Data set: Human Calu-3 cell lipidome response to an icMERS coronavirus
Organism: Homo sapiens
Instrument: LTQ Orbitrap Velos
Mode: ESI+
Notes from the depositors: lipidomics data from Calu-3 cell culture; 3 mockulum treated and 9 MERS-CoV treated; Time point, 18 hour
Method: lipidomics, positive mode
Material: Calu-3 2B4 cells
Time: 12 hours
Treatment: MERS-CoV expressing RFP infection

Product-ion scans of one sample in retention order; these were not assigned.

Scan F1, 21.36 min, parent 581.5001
strong (>30%): 441.5015 461.4390 521.3885 525.2107 563.4501 564.4745 565.3282
medium (5-30%): 302.3051 462.3248 483.3857 493.4781 507.3633 537.1589 539.2450

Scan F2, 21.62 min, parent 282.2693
strong (>30%): 247.1865 265.2101
medium (5-30%): 264.2536
weak (<5%): 245.1956 246.1896

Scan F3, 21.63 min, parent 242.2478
strong (>30%): 102.0747 153.0477 169.1465 200.9656 207.1265 224.2189 225.2369
medium (5-30%): 95.0588 128.0856 157.9459 171.1203 182.0641 183.8281 226.0781

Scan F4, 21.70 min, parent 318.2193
strong (>30%): 300.3454 301.1592
medium (5-30%): 92.9747 115.0530 127.0355 164.1821 230.0959 232.1994 234.2073 258.0300 283.2891 286.3483 290.2528 301.8152

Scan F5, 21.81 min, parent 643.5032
strong (>30%): 445.3156 531.3757 643.5007
medium (5-30%): 377.2530 475.3141 489.3783 501.3792 557.4406
weak (<5%): 140.1071 378.2614 402.2588 482.2647 514.3832 571.4568

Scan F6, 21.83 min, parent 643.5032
strong (>30%): 531.4662
medium (5-30%): 378.4071 445.3521 482.3734 557.5231
weak (<5%): 377.3432 475.3633 489.4719 501.4332 530.5993 583.3878 587.7134 613.6063 625.4427

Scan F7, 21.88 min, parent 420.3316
strong (>30%): 171.0847 403.2835
medium (5-30%): 266.2910

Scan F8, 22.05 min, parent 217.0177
strong (>30%): 119.0923 133.0042 147.0457 161.1700
medium (5-30%): 85.0604 105.0859 155.0375 157.0821 173.1560 175.1360 189.0540 199.1167
weak (<5%): 95.0995 131.0041

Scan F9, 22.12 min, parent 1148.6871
strong (>30%): 513.4042 713.4609 801.6319 873.5580 1113.8040
medium (5-30%): 455.4199 601.3871 673.5665 841.7869 913.7094 1001.6434 1028.8424 1113.0782 1131.6478

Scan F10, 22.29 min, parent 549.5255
strong (>30%): 268.2577 280.2153 281.2646 282.2413
medium (5-30%): 246.2508 263.2554 264.1935 265.2290 269.2536 270.2277 464.3001 531.3900 532.4806
weak (<5%): 444.3492

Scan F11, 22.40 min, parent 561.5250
strong (>30%): 280.2009 281.2120 282.2088
medium (5-30%): 245.1547 246.2246 263.2521 264.1973 265.2225 476.1405 503.4481 543.4652 544.4951
weak (<5%): 294.2722 461.3185

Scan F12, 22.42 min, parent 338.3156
strong (>30%): 303.3405 320.2469 321.3239
medium (5-30%): 157.0316 183.1172 190.9596 224.1978 254.2474 267.2750 274.2619 278.1190 282.2674 296.2712 302.2035

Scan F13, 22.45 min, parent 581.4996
strong (>30%): 525.2245 563.5223 564.6038
medium (5-30%): 207.0487 314.2581 376.1824 505.3864 507.5214 521.3946 523.4134 524.2317 544.6360 549.4523 562.8229

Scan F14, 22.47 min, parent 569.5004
strong (>30%): 465.4030 483.3488 509.4463 511.4650 551.4516 552.4316 561.1729
medium (5-30%): 302.3553 379.4515 436.3742 527.4536 533.4751 553.5861 560.3523

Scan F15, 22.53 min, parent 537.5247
strong (>30%): 268.2652 269.2676 270.2683
medium (5-30%): 519.4618 520.2134
weak (<5%): 234.2953 252.2574 504.2139 521.1413

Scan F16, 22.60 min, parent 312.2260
strong (>30%): 294.2605
medium (5-30%): 151.1610 227.0428 249.2007 252.1991 253.1367 270.2299 271.0928 276.3048 284.2903 295.1801
weak (<5%): 200.1051 234.2108 242.1671

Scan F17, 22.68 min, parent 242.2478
strong (>30%): 185.1824 224.1640 225.1166 235.1924
medium (5-30%): 102.0060 115.9588 141.1681 150.1605 158.0942 168.1202 177.2061 182.1086 182.9289 210.1599

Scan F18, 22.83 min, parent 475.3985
strong (>30%): 363.3151
medium (5-30%): 321.3316 322.4006 364.3261 403.4819 419.2566 457.5005 458.3940 459.3813 460.4923
weak (<5%): 209.2574 376.4025 461.4893

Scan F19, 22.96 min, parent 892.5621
strong (>30%): 581.2424
medium (5-30%): 256.2632 393.0862 525.1801 637.3052
weak (<5%): 337.0237

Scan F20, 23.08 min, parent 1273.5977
strong (>30%): 581.2823 637.3183
medium (5-30%): 525.2225
weak (<5%): 469.1979

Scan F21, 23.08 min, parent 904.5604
strong (>30%): 581.2427 637.3057
medium (5-30%): 393.0865 525.1801
weak (<5%): 268.2640 337.0247

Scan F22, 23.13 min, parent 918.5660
strong (>30%): 637.3959 638.3687 639.3504
medium (5-30%): 280.2242
weak (<5%): 281.2662 581.3013 582.2902 583.2909

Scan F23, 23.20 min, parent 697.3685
strong (>30%): 581.2424 637.3044
medium (5-30%): 525.1754 659.2874
weak (<5%): 148.8494 164.0553 193.1585 312.6591 366.7939 393.0883 474.7259 512.7654 521.7688 599.4995

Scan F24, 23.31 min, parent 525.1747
strong (>30%): 469.1194 525.1818
medium (5-30%): 239.0478 337.0250 470.1226
weak (<5%): 141.0705 227.0479 240.0511 283.1104 295.1104 393.0880 413.0564

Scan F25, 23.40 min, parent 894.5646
strong (>30%): 638.3765 639.3286
medium (5-30%): 637.3726
weak (<5%): 582.2905 583.3627

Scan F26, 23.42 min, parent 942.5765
strong (>30%): 393.0865 525.1808 581.2422
medium (5-30%): 239.0450 306.8528 337.0227 469.1231 637.3132
weak (<5%): 120.9554 128.9539 356.7177 424.3027 541.1268 578.5193

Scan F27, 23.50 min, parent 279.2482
strong (>30%): 279.2494
weak (<5%): 161.0403 219.0618

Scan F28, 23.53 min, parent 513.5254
strong (>30%): 256.2633 257.2669 258.2698
weak (<5%): 332.2342 363.0332

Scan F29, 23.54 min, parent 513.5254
strong (>30%): 256.2646 257.2522 258.2300
weak (<5%): 258.8528

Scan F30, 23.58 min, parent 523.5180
strong (>30%): 104.1068 184.0733
medium (5-30%): 506.3600
weak (<5%): 395.3795
